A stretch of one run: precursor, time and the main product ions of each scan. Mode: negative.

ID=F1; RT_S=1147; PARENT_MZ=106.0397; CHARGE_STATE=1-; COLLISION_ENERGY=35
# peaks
(64.0180,108)
(65.0132,148)
(79.0288,7)
(106.0398,999)

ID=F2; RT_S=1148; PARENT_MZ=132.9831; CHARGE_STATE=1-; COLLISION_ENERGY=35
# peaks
(65.0132,18)
(74.9925,72)
(91.0288,17)
(93.0000,24)
(106.0398,12)
(132.9832,999)

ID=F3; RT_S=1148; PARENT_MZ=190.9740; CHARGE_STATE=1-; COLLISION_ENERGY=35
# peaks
(74.9926,6)
(76.9901,5)
(90.9701,22)
(132.9833,16)
(134.9807,5)
(150.9583,21)
(164.9386,49)
(172.9636,5)
(190.9741,999)

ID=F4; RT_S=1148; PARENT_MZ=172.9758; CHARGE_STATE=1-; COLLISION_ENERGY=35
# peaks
(65.0133,71)
(74.9925,499)
(90.9701,126)
(91.0288,50)
(131.0815,711)
(132.0556,91)
(132.9832,999)
(146.0349,85)
(154.9474,60)
(154.9588,289)
(172.9760,943)

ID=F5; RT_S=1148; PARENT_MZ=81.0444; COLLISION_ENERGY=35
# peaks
(64.0180,51)
(65.0133,160)
(81.0445,999)

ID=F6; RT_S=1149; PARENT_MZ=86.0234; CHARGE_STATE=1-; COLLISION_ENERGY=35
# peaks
(63.8498,53)
(64.0231,56)
(67.2841,70)
(67.3059,51)
(68.0129,82)
(69.6641,55)
(73.1920,55)
(73.3420,56)
(73.3954,63)
(74.5045,52)
(80.6668,56)
(81.3239,50)
(86.0235,999)

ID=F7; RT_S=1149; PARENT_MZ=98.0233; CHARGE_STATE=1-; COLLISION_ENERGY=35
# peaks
(51.0652,16)
(51.9769,16)
(53.9489,16)
(54.8957,18)
(66.0086,32)
(72.8852,19)
(98.0235,999)

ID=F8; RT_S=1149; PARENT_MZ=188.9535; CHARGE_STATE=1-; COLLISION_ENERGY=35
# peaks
(65.0133,47)
(74.9926,209)
(82.0398,43)
(90.9702,59)
(106.0398,79)
(132.9832,141)
(147.0666,78)
(148.0508,44)
(148.9609,999)
(162.0664,75)
(174.9404,100)
(188.9534,128)

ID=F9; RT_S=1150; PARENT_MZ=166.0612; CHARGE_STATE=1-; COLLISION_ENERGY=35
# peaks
(65.0133,49)
(67.0288,66)
(74.9925,88)
(79.9561,999)
(80.9639,82)
(81.0447,75)
(82.0398,109)
(97.0396,111)
(109.0396,54)
(123.0665,48)
(124.0503,176)
(139.0504,78)

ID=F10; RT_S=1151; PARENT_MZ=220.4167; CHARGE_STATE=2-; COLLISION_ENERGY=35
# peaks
(61.6105,61)
(69.6631,60)
(69.7052,62)
(72.7802,65)
(72.7868,58)
(74.9926,999)
(75.9935,87)
(76.0522,64)
(79.4965,56)
(83.2914,61)
(99.7870,59)
(103.5020,57)
(106.6542,58)
(136.7841,72)
(148.2287,72)
(185.9589,140)
(197.7481,78)
(203.9638,87)
(207.9260,174)
(207.9469,87)
(207.9556,99)
(216.9241,397)
(216.9537,111)
(224.8631,66)
(228.9325,70)
(229.9219,98)
(233.9343,227)
(241.7268,61)
(277.7203,59)
(288.9588,74)
(314.8819,151)
(314.9375,180)
(316.7430,63)
(338.8952,95)
(380.0088,60)
(385.8982,69)

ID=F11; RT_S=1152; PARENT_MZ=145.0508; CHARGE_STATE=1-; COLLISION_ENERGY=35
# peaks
(65.0133,62)
(77.0132,70)
(118.0399,999)
(145.0509,436)

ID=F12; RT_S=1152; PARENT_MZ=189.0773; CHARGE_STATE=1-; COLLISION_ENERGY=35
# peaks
(74.9925,235)
(90.9701,57)
(106.0398,48)
(132.9832,137)
(147.0664,59)
(148.0505,61)
(148.9608,999)
(162.0665,48)
(174.9404,99)
(189.0775,73)

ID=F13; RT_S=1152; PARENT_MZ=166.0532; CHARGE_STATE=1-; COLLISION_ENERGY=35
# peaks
(65.0133,22)
(65.9973,25)
(67.0289,22)
(74.9926,57)
(79.9561,514)
(80.9639,25)
(81.0446,40)
(82.0398,56)
(97.0395,68)
(108.0557,24)
(109.0394,23)
(121.0398,22)
(124.0502,89)
(125.0347,30)
(139.0502,29)
(166.0536,999)

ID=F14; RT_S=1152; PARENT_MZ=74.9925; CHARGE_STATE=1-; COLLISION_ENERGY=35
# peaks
(74.9925,999)

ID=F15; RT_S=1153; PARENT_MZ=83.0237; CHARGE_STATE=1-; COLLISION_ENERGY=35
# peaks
(56.0004,5)
(65.0133,18)
(83.0238,999)

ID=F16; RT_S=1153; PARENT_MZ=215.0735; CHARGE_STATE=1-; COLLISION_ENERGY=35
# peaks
(65.9570,98)
(65.9654,14)
(66.9648,217)
(74.9926,28)
(92.0492,21)
(93.0527,39)
(132.9833,25)
(138.0386,28)
(139.0418,18)
(142.9961,33)
(143.9997,57)
(144.0081,53)
(147.0999,67)
(148.9609,193)
(149.1155,133)
(149.9616,9)
(158.0075,17)
(159.0108,19)
(171.0191,18)
(174.9403,55)
(188.9535,23)
(192.9513,39)
(215.0736,999)

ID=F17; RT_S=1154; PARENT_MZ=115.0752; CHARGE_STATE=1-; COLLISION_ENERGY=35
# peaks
(64.0180,44)
(65.0132,59)
(66.9730,44)
(71.0126,88)
(71.0490,169)
(72.9079,41)
(73.0395,278)
(74.9925,487)
(89.0132,62)
(115.0752,999)

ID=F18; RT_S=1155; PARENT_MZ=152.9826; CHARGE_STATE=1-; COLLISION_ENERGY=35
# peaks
(58.0286,15)
(63.9131,8)
(65.9972,16)
(66.0085,11)
(68.0128,11)
(74.9925,65)
(78.9578,66)
(82.0285,14)
(108.0690,8)
(110.0345,12)
(111.0190,16)
(111.0551,29)
(134.9593,41)
(152.9825,999)

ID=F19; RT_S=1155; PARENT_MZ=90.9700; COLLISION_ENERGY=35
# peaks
(50.0024,60)
(55.0647,7)
(59.9661,8)
(64.0180,11)
(74.9895,91)
(90.9701,999)

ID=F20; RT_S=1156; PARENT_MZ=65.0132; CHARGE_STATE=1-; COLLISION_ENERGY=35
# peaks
(64.0054,27)
(64.9690,6)
(65.0133,999)

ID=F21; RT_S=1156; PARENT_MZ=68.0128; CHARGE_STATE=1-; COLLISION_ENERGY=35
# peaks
(50.0024,401)
(65.9973,32)
(68.0129,999)

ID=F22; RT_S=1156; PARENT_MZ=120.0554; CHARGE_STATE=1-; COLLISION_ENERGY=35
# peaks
(65.0133,56)
(75.9172,8)
(79.0289,51)
(92.0240,12)
(93.0080,18)
(93.8654,9)
(94.9918,120)
(105.0319,13)
(109.1115,7)
(120.0555,999)

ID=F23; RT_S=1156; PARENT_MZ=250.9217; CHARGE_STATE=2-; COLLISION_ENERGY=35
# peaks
(74.9925,199)
(90.1989,74)
(94.9916,76)
(123.6708,85)
(202.9472,123)
(203.4479,88)
(210.9075,128)
(211.9243,81)
(211.9525,119)
(211.9626,111)
(214.9260,161)
(215.4674,527)
(215.9372,369)
(216.4370,188)
(224.9142,124)
(224.9300,124)
(224.9418,619)
(224.9534,245)
(225.4426,240)
(232.9378,78)
(232.9524,216)
(237.4221,107)
(237.9041,275)
(237.9190,176)
(237.9321,550)
(238.4044,87)
(238.4329,193)
(246.9366,94)
(248.9651,104)
(250.9221,281)
(268.9081,208)
(268.9371,90)
(268.9647,999)
(276.9427,664)
(294.9530,118)
(302.0405,77)

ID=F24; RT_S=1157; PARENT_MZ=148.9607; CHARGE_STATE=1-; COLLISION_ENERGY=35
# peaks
(74.9925,576)
(148.9608,999)

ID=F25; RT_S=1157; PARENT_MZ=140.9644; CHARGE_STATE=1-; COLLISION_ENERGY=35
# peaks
(63.9612,46)
(74.9925,999)

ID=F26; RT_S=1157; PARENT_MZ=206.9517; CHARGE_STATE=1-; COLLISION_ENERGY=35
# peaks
(74.9924,14)
(132.9832,71)
(188.9411,5)
(206.9518,999)

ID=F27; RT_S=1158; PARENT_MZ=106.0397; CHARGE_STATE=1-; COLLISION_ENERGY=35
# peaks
(64.0180,119)
(65.0133,149)
(79.0289,9)
(106.0398,999)

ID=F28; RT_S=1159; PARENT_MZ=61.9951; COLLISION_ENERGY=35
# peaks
(60.9919,8)
(61.9871,999)
(61.9952,450)

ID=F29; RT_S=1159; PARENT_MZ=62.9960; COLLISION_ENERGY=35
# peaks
(62.9961,999)

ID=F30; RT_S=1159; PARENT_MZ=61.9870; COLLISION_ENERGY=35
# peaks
(61.9871,999)
(61.9952,426)

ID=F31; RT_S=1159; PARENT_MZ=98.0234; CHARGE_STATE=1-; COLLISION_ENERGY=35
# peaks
(54.0765,19)
(56.0574,20)
(61.9891,19)
(64.0908,18)
(66.0085,36)
(70.0286,28)
(78.0977,20)
(80.0242,29)
(98.0235,999)

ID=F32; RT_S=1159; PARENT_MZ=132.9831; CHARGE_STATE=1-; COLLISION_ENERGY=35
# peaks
(65.0133,28)
(67.0288,7)
(74.9925,97)
(82.0398,6)
(91.0289,28)
(92.0322,5)
(93.0001,27)
(106.0397,24)
(132.9832,999)

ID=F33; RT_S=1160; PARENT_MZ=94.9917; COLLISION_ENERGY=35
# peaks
(76.9687,999)
(94.9917,799)

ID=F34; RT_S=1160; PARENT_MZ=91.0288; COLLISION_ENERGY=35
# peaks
(50.0024,191)
(59.9661,38)
(61.9560,30)
(64.0180,36)
(74.9896,447)
(75.9610,29)
(91.0289,999)

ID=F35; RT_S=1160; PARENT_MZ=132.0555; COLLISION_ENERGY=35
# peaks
(50.0024,45)
(64.0179,71)
(65.0133,146)
(67.0289,756)
(74.9925,161)
(81.0445,145)
(91.0289,996)
(93.0001,54)
(105.0446,417)
(132.0556,999)

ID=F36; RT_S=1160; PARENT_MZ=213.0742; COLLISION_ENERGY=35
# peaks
(63.9612,104)
(64.9690,206)
(65.9684,16)
(66.9648,8)
(92.0492,31)
(93.0526,37)
(136.0427,26)
(137.0462,16)
(141.0005,35)
(142.0041,49)
(146.0965,10)
(147.0998,79)
(148.1122,14)
(149.1154,111)
(156.0113,16)
(157.0152,22)
(213.0778,999)

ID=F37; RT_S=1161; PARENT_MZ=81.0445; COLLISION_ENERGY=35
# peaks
(50.9256,7)
(62.0598,8)
(64.0180,51)
(65.0133,158)
(78.0501,7)
(78.9578,10)
(81.0445,999)

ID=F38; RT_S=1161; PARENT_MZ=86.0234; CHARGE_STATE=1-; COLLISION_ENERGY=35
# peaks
(50.3043,42)
(59.1366,47)
(64.1649,49)
(72.6829,49)
(72.8126,45)
(72.8187,43)
(83.3379,49)
(84.0189,49)
(86.0235,999)

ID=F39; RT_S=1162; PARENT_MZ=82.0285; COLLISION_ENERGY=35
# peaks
(64.0180,51)
(65.9973,94)
(66.0085,47)
(82.0285,999)

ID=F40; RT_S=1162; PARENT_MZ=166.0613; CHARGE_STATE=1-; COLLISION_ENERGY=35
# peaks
(67.0290,48)
(74.9926,121)
(79.9561,999)
(80.9639,84)
(81.0446,92)
(82.0398,111)
(97.0395,117)
(123.0552,47)
(124.0504,177)
(125.0346,53)
(138.0660,41)
(139.0502,56)

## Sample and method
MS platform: Q Exactive
Preparation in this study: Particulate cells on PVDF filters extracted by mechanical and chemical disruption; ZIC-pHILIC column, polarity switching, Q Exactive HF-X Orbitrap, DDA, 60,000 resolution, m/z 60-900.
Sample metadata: run type: pooled QC; method: HILIC negative mode DDA; chromatography: HILIC; SeQuant ZIC- pHILIC (150 x 2.1mm,5um); material: Marine particulate matter
Project: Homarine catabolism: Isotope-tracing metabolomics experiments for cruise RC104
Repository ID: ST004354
